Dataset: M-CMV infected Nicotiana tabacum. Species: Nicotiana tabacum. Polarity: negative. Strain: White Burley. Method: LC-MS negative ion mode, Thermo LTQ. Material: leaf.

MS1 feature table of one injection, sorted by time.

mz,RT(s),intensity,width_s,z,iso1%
162.0,39,1.8e5,2,-,-
263.9,39,6.9e4,2,-,-
262.9,39,5.9e4,2,-,-
261.9,39,4.9e4,2,-,-
364.8,39,3.2e4,2,-,-
362.8,39,3.1e4,2,-,-
465.7,39,3.1e4,2,1,25
363.7,39,2.9e4,2,-,-
131.0,39,2.1e4,3,-,-
361.7,39,2.0e4,2,-,-
566.7,39,1.7e4,2,1,46
502.8,39,1.4e4,2,-,-
565.6,39,1.3e4,1,-,-
210.0,39,1.3e4,4,-,-
501.7,39,1.2e4,2,-,-
768.6,39,1.2e4,1,1,36
265.9,39,1.1e4,2,-,-
603.8,39,9.8e3,2,1,63
667.7,39,9.8e3,2,1,51
602.6,39,9.7e3,2,-,-
704.8,39,9.6e3,2,1,46
399.8,39,9.5e3,2,-,-
400.8,39,9.1e3,2,-,-
401.9,39,8.6e3,2,-,-
462.8,39,7.4e3,2,-,-
871.7,39,7.4e3,3,-,-
666.9,39,6.9e3,3,-,-
123.9,40,6.8e5,2,-,-
124.9,40,1.7e5,2,1,6
260.8,40,4.0e4,2,-,-
108.0,40,2.0e4,3,-,-
246.1,40,9.2e3,2,-,-
152.0,40,8.6e3,2,-,-
249.2,40,1.7e5,2,1,8
145.1,40,4.8e4,3,-,-
248.3,40,3.0e4,2,-,-
287.0,40,2.6e4,2,-,-
324.0,40,1.0e4,2,-,-
288.1,40,9.0e3,2,-,-
386.9,40,6.9e3,3,-,-
411.1,40,6.4e4,2,1,18
285.9,40,4.7e4,2,-,-
410.1,40,2.7e4,2,-,-
268.0,40,1.9e4,2,1,30
332.3,40,1.8e4,2,1,34
168.2,40,1.5e4,3,1,19
118.2,40,1.4e4,3,-,-
370.1,40,1.2e4,2,-,-
636.1,40,1.0e4,2,1,48
148.3,40,9.6e3,3,-,-
377.9,40,9.5e3,2,-,-
449.1,40,8.1e3,2,-,-
325.1,40,7.7e3,3,-,-
322.1,40,7.5e3,4,-,-
270.1,40,7.4e3,3,-,-
409.2,40,6.8e3,2,-,-
186.1,41,7.0e5,3,1,8
97.0,41,1.8e5,6,-,-
373.2,41,1.2e5,2,1,22
366.1,41,9.5e4,2,1,22
222.1,41,6.5e4,2,1,22
99.0,41,6.5e4,7,-,-
242.1,41,5.5e4,4,1,12
372.3,41,5.4e4,2,-,-
404.1,41,4.4e4,3,-,-
232.1,41,3.2e4,2,1,23
224.1,41,3.1e4,2,-,-
184.3,41,2.9e4,3,-,-
365.3,41,2.7e4,2,-,-
123.2,41,2.6e4,12,-,-
167.2,41,2.3e4,3,-,-
332.0,41,2.2e4,4,1,27
105.1,41,2.2e4,4,-,-
117.1,41,1.9e4,7,-,-
102.1,41,1.6e4,9,-,-
341.2,41,1.5e4,2,1,36
371.1,41,1.4e4,2,-,-
217.1,41,1.4e4,3,1,23
285.2,41,1.0e4,4,-,-
395.1,41,9.8e3,2,-,-
166.2,41,9.4e3,4,-,-
426.0,41,9.2e3,2,1,41
284.2,41,8.9e3,3,-,-
510.9,41,8.7e3,4,-,-
221.1,41,8.3e3,3,-,-
83.0,41,8.3e3,2,-,-
104.1,41,8.2e3,3,-,-
434.3,41,7.6e3,2,-,-
219.0,41,7.4e3,8,-,-
598.1,41,7.2e3,2,-,-
433.1,41,6.9e3,2,-,-
179.1,41,6.4e5,3,1,6
133.0,41,7.8e4,5,1,9
359.0,41,3.5e4,2,1,27
215.1,41,3.1e4,3,1,11
225.0,41,1.9e4,3,-,-
397.0,41,1.5e4,3,-,-
143.1,41,1.1e4,6,-,-
388.0,41,9.4e3,3,-,-
403.0,41,9.0e3,4,-,-
129.0,42,2.4e4,8,-,-
151.1,42,1.2e4,3,-,-
87.0,42,6.1e4,2,-,-
207.9,42,2.9e4,2,-,-
278.9,42,2.4e4,4,-,-
101.0,42,2.3e4,14,-,-
164.0,42,1.6e4,3,-,-
226.0,42,1.3e4,3,-,-
88.1,42,1.1e4,7,-,-
149.1,43,2.9e4,6,1,17
175.1,43,2.1e4,2,-,-
121.0,43,1.3e4,41,-,-
364.1,43,2.5e4,3,-,-
103.0,43,1.4e4,6,-,-
368.2,43,9.7e3,3,-,-
128.1,43,9.0e3,2,-,-
218.7,43,8.4e3,8,-,-
135.0,44,1.2e5,3,-,-
91.0,44,5.6e4,3,-,-
137.0,44,1.1e4,5,-,-
153.0,44,1.0e4,3,-,-
154.1,44,6.8e3,3,-,-
160.9,44,1.5e5,8,-,-
260.8,44,2.8e4,6,-,-
355.2,44,1.0e4,3,1,23
200.9,44,8.5e3,9,-,-
360.8,44,7.7e3,5,-,-
453.2,45,4.0e4,2,1,19
114.1,45,1.5e4,3,-,-
552.9,45,1.3e4,2,-,-
260.3,45,1.3e4,2,-,-
259.0,45,9.9e3,2,-,-
415.2,45,1.7e5,3,1,17
437.2,45,1.7e4,3,1,31
253.1,46,1.0e5,2,-,-
160.2,46,4.6e4,3,-,-
275.0,46,1.0e4,2,1,28
334.9,46,8.3e3,3,-,-
284.1,47,8.7e3,3,-,-
254.1,47,2.3e4,3,-,-
158.1,47,1.7e4,2,-,-
188.0,48,2.6e4,2,1,18
173.0,48,1.7e4,4,-,-
204.1,48,9.4e3,2,-,-
341.2,50,7.7e4,2,1,12
363.1,50,9.1e3,2,-,-
116.1,52,2.2e4,3,-,-
119.0,53,2.3e4,24,-,-
311.0,53,9.2e3,2,1,12
174.0,54,1.2e4,2,-,-
329.1,57,1.1e4,2,1,16
197.0,62,7.6e3,2,-,-
395.1,62,7.3e3,2,1,14
208.9,64,2.7e4,3,1,19
151.0,64,3.8e5,2,1,6
343.1,64,2.0e4,2,1,26
148.0,65,8.2e3,2,-,-
279.1,67,7.3e3,2,-,-
122.1,69,8.9e3,3,-,-
330.1,70,1.5e4,2,1,14
218.0,71,1.6e5,2,1,10
246.9,71,5.1e4,2,1,13
309.2,71,1.2e4,2,1,20
203.1,71,8.5e3,2,-,-
168.0,72,4.1e4,2,1,11
180.1,72,1.1e4,5,-,-
150.0,74,1.8e4,4,-,-
187.1,75,3.0e4,2,1,9
242.1,75,1.2e4,3,-,-
244.0,77,2.2e4,2,1,13
208.0,78,1.2e4,2,-,-
500.3,80,1.3e4,2,1,25
329.0,81,9.4e3,1,1,20
283.2,82,1.5e4,2,-,-
243.0,83,5.0e5,2,1,10
487.0,83,5.1e4,2,1,19
306.0,83,2.1e4,2,-,-
304.8,83,1.4e4,3,-,-
111.0,83,1.2e4,2,-,-
289.0,83,9.1e3,2,1,22
399.3,83,7.9e3,3,1,30
281.2,83,6.9e3,3,-,-
133.0,83,7.6e5,3,1,7
377.1,83,1.8e4,2,1,13
279.0,83,1.1e4,2,1,17
307.1,83,8.2e3,2,-,-
191.0,83,1.3e4,2,1,20
130.1,84,5.3e4,2,1,17
344.0,84,8.5e3,2,1,21
355.2,85,1.2e4,2,1,17
218.1,86,9.7e4,2,1,12
237.0,86,1.1e4,2,1,9
243.0,88,7.3e4,2,1,11
346.1,88,4.3e4,2,1,13
166.0,88,1.3e4,2,-,-
215.9,88,9.7e3,2,-,-
285.2,91,1.0e4,2,1,13
385.0,95,6.7e4,2,1,19
222.9,95,8.1e3,2,1,10
133.9,96,4.4e5,2,1,8
197.0,96,2.7e4,2,1,10
207.0,96,1.3e4,2,1,15
293.2,97,1.3e4,2,1,14
260.9,97,1.4e4,1,1,12
232.0,98,2.1e4,2,1,12
282.1,98,1.6e4,2,-,-
446.2,99,8.7e3,1,1,30
293.1,100,1.9e4,2,1,13
357.2,100,9.1e3,3,1,17
309.1,101,6.9e3,2,1,20
430.2,102,9.2e3,3,1,24
136.0,102,1.1e4,3,-,-
330.1,103,3.8e4,2,1,17
328.1,104,7.3e3,1,-,-
301.0,105,7.5e3,2,1,14
230.9,106,7.7e3,2,-,-
339.2,106,1.2e4,1,1,14
251.1,108,1.2e4,2,1,11
307.1,109,2.2e4,2,1,17
504.2,110,8.0e3,2,1,26
354.9,113,1.4e4,1,1,20
172.1,115,1.8e5,2,1,10
171.1,115,1.1e5,2,-,-
170.1,115,6.4e4,2,-,-
169.1,115,1.9e4,2,-,-
164.0,117,8.0e4,2,-,-
337.2,117,8.5e3,2,1,22
186.1,122,2.0e4,2,-,-
241.1,122,1.1e4,2,-,-
592.2,128,9.9e3,2,1,27
367.2,130,8.3e3,2,1,27
208.1,130,1.6e6,2,1,12
417.1,130,2.7e5,2,1,27
207.1,130,9.0e4,4,-,-
648.5,130,1.8e4,2,1,50
626.9,130,1.7e4,2,1,26
415.6,130,1.3e4,2,-,-
439.3,130,1.3e4,2,1,44
92.2,130,8.9e3,33,-,-
201.3,130,7.7e3,2,1,24
416.3,131,3.9e4,2,-,-
624.9,131,1.2e4,3,-,-
203.1,132,4.0e4,2,1,12
247.1,135,1.0e4,2,1,16
351.2,136,2.7e4,2,1,15
368.0,137,3.4e4,2,1,20
307.2,141,1.1e4,2,1,16
279.1,141,1.0e4,2,1,18
367.9,144,3.6e4,2,1,18
299.1,145,1.5e4,2,1,18
337.1,146,1.1e4,2,1,18
163.0,146,8.5e3,16,-,-
323.1,150,7.2e3,1,1,23
351.1,151,4.2e4,2,1,15
344.2,154,7.4e3,2,1,27
367.1,154,7.3e3,2,1,28
126.1,155,3.3e4,2,1,15
467.3,155,1.1e4,2,1,28
122.3,157,7.8e3,5,-,-
92.2,163,9.5e3,31,-,-
261.1,164,2.4e4,2,1,16
175.0,166,8.4e3,2,1,19
472.4,167,3.2e4,2,1,29
171.1,171,2.8e4,5,-,-
203.0,171,1.6e4,3,1,14
686.4,175,2.4e4,2,1,40
419.2,176,1.2e4,2,1,30
618.2,176,9.6e3,2,-,-
198.0,176,2.0e6,2,1,10
200.0,176,6.3e5,2,1,10
396.9,176,1.5e5,2,1,30
399.0,176,8.8e4,2,1,26
259.8,176,1.3e4,3,1,26
281.9,176,1.2e4,2,-,-
92.3,176,1.1e4,14,-,-
421.2,176,1.1e4,3,1,19
620.2,176,9.6e3,2,-,-
619.4,176,8.3e3,3,-,-
243.8,176,7.5e3,2,1,24
621.2,176,7.3e3,3,-,-
269.2,177,1.6e4,2,1,28
467.9,177,1.4e4,2,-,-
216.2,177,9.4e3,2,1,10
702.3,178,1.5e4,2,1,39
681.1,179,2.2e4,2,1,35
855.3,180,8.3e3,2,1,52
215.1,183,1.1e4,2,1,14
227.1,183,8.7e3,2,1,21
188.9,184,3.9e4,2,1,10
190.9,184,2.4e4,2,1,10
385.2,185,8.6e3,2,1,27
686.4,186,1.8e4,2,1,39
702.3,186,1.1e4,2,1,43
387.2,188,9.1e3,2,1,26
431.0,188,7.7e3,2,-,-
111.9,189,3.7e4,113,-,-
225.1,189,7.7e3,2,-,-
479.3,189,7.2e3,2,1,29
244.0,190,4.8e5,2,1,10
484.8,190,2.9e4,2,-,-
488.8,190,2.7e4,2,1,21
242.0,191,4.9e5,2,1,11
486.8,191,5.6e4,2,1,27
509.1,191,8.8e3,2,1,23
839.4,192,7.0e3,2,1,62
229.1,194,2.8e4,2,1,14
535.2,195,1.7e4,4,1,31
698.4,195,2.5e4,2,1,42
521.1,199,8.4e3,2,-,-
417.3,200,9.0e3,2,1,27
803.1,201,8.3e3,2,1,34
821.3,202,1.2e4,2,1,46
417.3,203,2.2e4,2,1,22
449.2,208,2.3e4,2,1,21
837.3,208,8.5e3,2,1,39
454.8,209,9.4e3,2,-,-
343.3,209,7.7e3,4,-,-
625.2,212,7.4e3,2,1,29
299.2,214,9.5e4,2,1,17
169.1,216,1.1e4,2,-,-
431.3,216,2.0e4,2,1,29
299.2,217,1.1e4,2,1,23
431.3,220,3.6e4,2,1,24
821.3,220,3.1e5,2,1,45
843.3,220,1.3e4,2,1,50
481.3,223,1.3e4,2,1,27
341.2,225,1.6e4,2,1,17
243.1,226,7.3e3,2,-,-
289.1,228,7.3e3,2,1,15
92.3,229,1.3e4,18,-,-
325.3,230,1.4e5,2,1,20
162.0,230,1.2e4,2,-,-
835.4,230,1.6e5,2,1,46
341.2,230,1.7e4,2,1,19
401.3,230,7.7e3,2,-,-
301.2,233,1.0e4,3,1,19
325.2,233,1.3e4,2,1,27
805.5,234,2.4e4,2,1,44
481.3,237,7.1e3,6,1,28
413.3,238,1.1e4,2,1,22
357.2,239,1.2e4,2,1,19
289.2,240,1.2e4,2,1,18
819.4,240,1.2e4,2,1,53
265.2,241,9.4e3,2,1,14
291.3,242,8.2e3,2,1,26
807.8,242,7.7e3,5,-,-
242.2,245,5.9e4,2,1,15
325.3,249,1.1e4,5,-,-
805.4,250,1.3e5,2,1,44
158.1,250,2.4e6,2,1,8
804.8,250,1.3e4,3,-,-
317.4,250,6.8e3,2,-,-
327.2,251,2.0e6,2,1,20
157.2,251,3.3e5,2,-,-
654.9,251,1.2e5,2,1,29
92.8,251,4.8e4,10,1,5
677.5,251,1.8e4,2,1,32
363.1,251,1.1e4,2,1,22
410.9,251,8.9e3,3,1,21
156.3,251,6.4e4,2,-,-
349.2,251,1.8e4,2,1,27
887.8,251,8.9e3,3,-,-
155.2,252,1.4e4,4,-,-
275.2,253,1.6e4,2,1,22
803.4,253,7.7e3,5,-,-
333.3,255,2.3e4,2,1,24
341.1,256,1.1e4,2,1,16
327.3,257,7.6e4,2,1,17
325.2,257,7.4e3,3,-,-
173.1,257,7.1e3,2,1,14
329.3,258,2.7e4,2,1,22
835.5,258,6.9e3,2,1,51
365.1,265,7.2e3,2,1,18
329.3,265,8.8e5,2,1,19
351.3,265,1.2e4,2,1,18
681.5,265,8.3e3,1,1,28
413.1,265,7.9e3,2,1,27
92.3,265,1.2e4,6,-,-
803.4,266,8.5e4,2,1,43
327.3,267,1.4e4,2,-,-
329.3,268,9.4e4,2,1,22
353.3,268,1.2e4,2,1,19
83.0,269,8.3e3,119,-,-
307.2,270,7.5e3,2,-,-
456.4,272,1.2e4,2,1,32
311.2,273,2.9e4,2,1,21
92.3,273,1.0e4,11,-,-
329.3,274,4.8e4,2,1,22
325.2,274,2.3e4,2,1,20
349.3,275,1.2e4,2,1,26
309.2,281,2.3e4,2,1,23
715.1,284,1.5e4,2,1,57
333.3,285,1.3e4,3,-,-
187.1,285,1.1e4,2,-,-
293.1,286,2.8e5,2,1,17
377.1,286,1.3e4,3,1,20
587.1,286,1.1e4,2,-,-
569.1,286,6.8e3,2,1,34
327.3,288,1.1e4,2,1,34
309.2,288,5.3e4,6,1,22
